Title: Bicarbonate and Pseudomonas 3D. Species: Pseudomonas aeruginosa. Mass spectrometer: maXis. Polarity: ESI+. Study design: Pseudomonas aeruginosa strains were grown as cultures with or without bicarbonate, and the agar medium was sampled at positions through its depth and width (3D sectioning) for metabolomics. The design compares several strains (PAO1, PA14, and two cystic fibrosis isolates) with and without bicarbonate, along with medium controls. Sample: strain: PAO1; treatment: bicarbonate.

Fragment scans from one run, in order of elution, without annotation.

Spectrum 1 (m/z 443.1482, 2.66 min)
368.1725 67
364.9528 84
341.2414 64
326.9021 82
326.0689 65
304.9680 92
275.1590 70
271.9371 70
255.1081 109
251.0686 75
235.0541 167
234.0777 187
233.8022 80
233.7354 69
233.0676 999
233.0339 85
228.0840 80
226.1488 85
217.0472 119
215.1449 94
207.0385 104
191.0536 85
189.0859 77
183.9308 87
180.9559 92
179.0571 100
172.1272 70
171.0752 92
168.0030 74
163.0722 65
140.9202 67
139.0927 109
136.0589 84
130.0749 87
119.0621 70
100.9890 87

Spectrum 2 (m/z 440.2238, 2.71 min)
438.6935 89
438.1843 169
437.2167 92
359.2529 124
351.0343 94
344.3700 103
343.1612 103
339.7562 112
327.9779 148
327.1828 139
319.2814 100
315.1428 89
311.1364 98
310.1659 123
292.9634 100
286.1497 107
283.1363 91
277.1511 110
274.1117 91
267.1433 108
267.0394 123
255.0892 100
243.0437 96
234.0682 224
233.0674 999
222.0959 107
215.1481 108
199.1001 96
170.9557 94
155.0802 139
139.0576 107
137.0746 103
136.0850 116
136.0594 164
127.0832 94
110.0659 100

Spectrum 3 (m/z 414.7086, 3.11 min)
396.6687 229
374.1265 198
366.9113 186
341.2182 633
341.1462 192
337.1160 226
313.2050 192
313.1452 183
312.1659 444
296.0883 169
279.8879 180
277.1180 172
254.1567 206
251.0669 200
243.1505 203
242.1494 999
241.0785 183
230.1115 424
228.1365 172
226.0832 223
225.1210 438
217.0796 218
214.1607 186
208.0955 166
200.1366 180
197.1378 206
196.8309 169
148.0594 260
131.1140 260
130.0504 664
129.0703 209
102.0727 189
93.0164 172
88.0313 189
86.0916 249
84.0404 306

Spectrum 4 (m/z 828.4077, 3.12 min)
828.4083 260
779.2020 65
681.3562 124
679.2018 83
662.1016 61
645.6739 67
642.0004 65
619.9187 76
588.3450 63
587.2664 237
586.9427 65
583.2693 75
575.4037 72
556.4845 75
553.2943 105
540.2444 72
492.1070 66
490.1985 95
489.1982 302
488.3045 64
488.2002 999
477.0854 60
471.2378 64
449.1594 80
438.2604 65
342.1475 113
341.2192 84
341.1497 66
340.0384 63
328.0103 65
276.1255 110
242.1513 278
217.0854 60
213.1032 115
185.1596 71
86.0946 65

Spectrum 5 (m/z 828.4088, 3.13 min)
828.4036 420
825.9777 138
681.3583 123
653.3602 93
645.1180 157
587.2749 291
572.3416 105
556.1794 118
553.2908 123
542.0475 107
537.6000 93
489.1992 297
488.1979 999
470.1853 102
465.9751 145
456.9313 111
439.2638 114
438.2716 109
391.1538 107
375.1507 107
353.1751 136
346.1870 95
341.2188 166
341.1375 195
277.1277 93
276.1276 116
275.0634 100
259.0890 172
253.1751 100
225.1217 109
213.1147 109
197.1238 95
189.9069 107
185.0865 100
183.1096 109
86.0930 179

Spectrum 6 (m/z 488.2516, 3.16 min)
477.2200 63
462.1599 59
395.8891 73
346.8014 68
311.2065 62
311.0592 61
289.9296 63
284.1607 70
269.1451 62
259.1620 150
258.1585 452
241.1340 73
228.0991 61
215.0926 58
213.1394 117
204.1032 325
203.1021 999
199.1272 96
198.1315 61
187.1259 84
187.0860 108
186.1295 137
186.0940 58
182.0951 60
172.1090 73
170.0574 101
159.0611 67
158.9709 58
140.0791 56
139.0295 59
132.0799 75
131.0630 70
130.0620 96
129.8483 57
129.0984 59
102.0526 59

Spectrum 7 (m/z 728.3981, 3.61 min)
728.3928 611
724.8532 128
710.4122 128
709.2259 102
636.8903 114
633.9390 104
580.9482 104
517.2505 118
488.8407 147
484.9327 140
474.0036 144
459.0161 99
443.3020 99
424.2346 123
415.2185 123
391.2007 135
381.0725 149
373.0518 135
372.1924 121
371.1934 999
370.3271 118
362.3604 118
357.2777 109
343.1723 114
339.2215 107
339.1300 99
328.1508 114
274.1416 121
245.1283 142
244.1265 154
227.2025 116
217.1327 154
213.1119 121
185.0921 99
183.1447 104
87.1012 161

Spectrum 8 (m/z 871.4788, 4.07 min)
791.8094 148
756.4056 111
755.4099 211
754.3879 160
726.4007 116
724.3503 111
697.0031 148
643.3174 102
641.3145 158
623.3038 216
586.1390 153
567.0047 109
557.0381 123
538.2045 116
487.1107 139
476.7904 121
473.9431 158
466.9973 132
466.8856 104
445.2628 107
444.2516 134
443.2476 999
439.2517 213
425.2365 114
425.1153 125
413.2039 111
401.2367 197
335.1845 146
326.1685 155
326.1159 107
316.1410 118
298.1784 139
281.1331 116
256.3163 155
213.0850 211
201.1182 116

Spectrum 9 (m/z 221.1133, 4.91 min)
219.0873 73
208.0609 108
207.0965 53
207.0561 794
197.0703 146
188.9165 76
180.0637 287
179.0592 999
178.1087 55
171.0648 71
161.0932 101
154.0372 83
153.0421 106
152.9659 123
152.0527 88
149.0017 89
147.8683 123
136.0895 43
120.9916 108
120.9042 109
118.9211 91
118.0405 119
116.0555 103
110.0679 80
104.0483 75

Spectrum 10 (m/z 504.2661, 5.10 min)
504.2632 999
488.2971 199
486.2567 83
478.2843 66
468.2329 109
447.1268 103
442.2686 75
424.2507 83
398.1465 66
391.2004 83
372.8366 70
366.0208 105
364.0649 117
348.9479 70
345.0305 105
339.1225 109
338.2555 77
324.1049 107
316.1880 109
313.1134 83
306.0938 131
293.1130 103
279.2297 75
274.1872 99
267.0880 72
260.1364 107
251.1046 77
236.0600 109
219.0962 56
211.2009 119
208.0810 87
176.1036 93
143.0520 97
128.9528 83
120.0511 117
100.0742 105

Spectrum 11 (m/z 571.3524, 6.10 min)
557.1364 115
535.2798 131
473.1426 119
466.4344 129
423.1174 101
407.9716 110
402.9364 113
384.2141 106
372.9480 101
351.1497 138
344.9677 96
335.2061 101
329.2029 117
323.2539 138
317.2104 99
315.1533 103
314.2118 110
310.8874 106
296.8754 103
293.1996 119
288.1891 96
287.1822 349
286.2420 239
286.1798 999
285.9999 204
278.9741 117
275.1559 119
273.0496 108
267.0685 122
247.1410 103
227.1424 156
202.0862 124
174.0547 103
164.9293 209
157.0942 131
116.1091 126

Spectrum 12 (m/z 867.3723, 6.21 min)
727.0485 82
683.3188 68
672.6539 88
665.4301 71
664.6919 96
609.0781 84
607.6171 64
603.5278 71
598.0466 73
580.1432 68
573.1504 96
562.9835 70
549.2864 60
518.0099 88
487.0182 68
464.0933 80
458.3304 64
456.9823 64
456.1668 115
455.1576 92
454.1719 386
453.2328 71
453.1697 999
439.1930 66
437.1909 179
411.1938 71
395.0667 66
392.8652 64
392.3335 82
382.8437 68
349.1225 70
337.6525 75
332.8991 81
294.8922 66
293.1743 61
113.9600 80
